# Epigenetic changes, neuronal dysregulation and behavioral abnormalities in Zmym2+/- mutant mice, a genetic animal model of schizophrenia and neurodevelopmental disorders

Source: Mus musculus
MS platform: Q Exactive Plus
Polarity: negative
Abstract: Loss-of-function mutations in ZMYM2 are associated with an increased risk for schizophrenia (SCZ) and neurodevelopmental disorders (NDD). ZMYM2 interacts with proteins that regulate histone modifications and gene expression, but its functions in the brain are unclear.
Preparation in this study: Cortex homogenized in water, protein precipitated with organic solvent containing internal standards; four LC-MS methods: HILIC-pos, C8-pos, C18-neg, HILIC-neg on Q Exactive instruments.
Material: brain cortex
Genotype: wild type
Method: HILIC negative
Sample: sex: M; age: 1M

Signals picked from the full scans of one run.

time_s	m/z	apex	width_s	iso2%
826	73.029	2.1e5	3	-
826	96.960	2.9e5	2	-
826	391.909	1.5e5	15	-
827	172.966	2.0e5	15	-
827	76.970	1.4e6	2	-
827	122.976	4.7e5	1	-
827	172.950	2.0e5	7	-
827	172.964	1.8e5	2	-
829	122.976	5.5e5	2	-
829	140.986	2.4e5	3	-
830	89.024	1.1e6	5	-
830	136.937	2.9e5	14	-
830	73.029	2.2e5	4	-
830	140.986	2.7e5	1	-
830	313.931	2.1e5	36	-
831	96.960	2.2e5	3	-
832	73.029	2.6e5	3	-
832	136.991	1.2e5	74	-
832	330.998	1.4e5	291	-
832	175.955	1.3e5	182	-
833	136.937	3.2e5	7	-
833	172.738	1.1e5	107	-
834	73.030	2.4e5	2	-
834	89.024	8.8e5	2	-
834	174.962	4.4e5	311	-
834	163.986	4.6e5	9	-
835	172.950	2.3e5	11	-
835	168.963	1.4e5	6	-
835	89.024	9.8e5	1	-
836	95.980	1.2e5	8	-
837	89.024	8.2e5	2	-
838	241.980	3.5e5	9	-
838	96.960	2.4e5	4	-
838	172.968	1.5e5	5	-
838	122.976	9.2e5	9	-
839	73.030	2.5e5	3	-
839	116.072	1.2e5	91	-
839	96.960	2.0e5	2	-
840	172.966	2.6e5	53	-
841	172.991	1.7e5	1	-
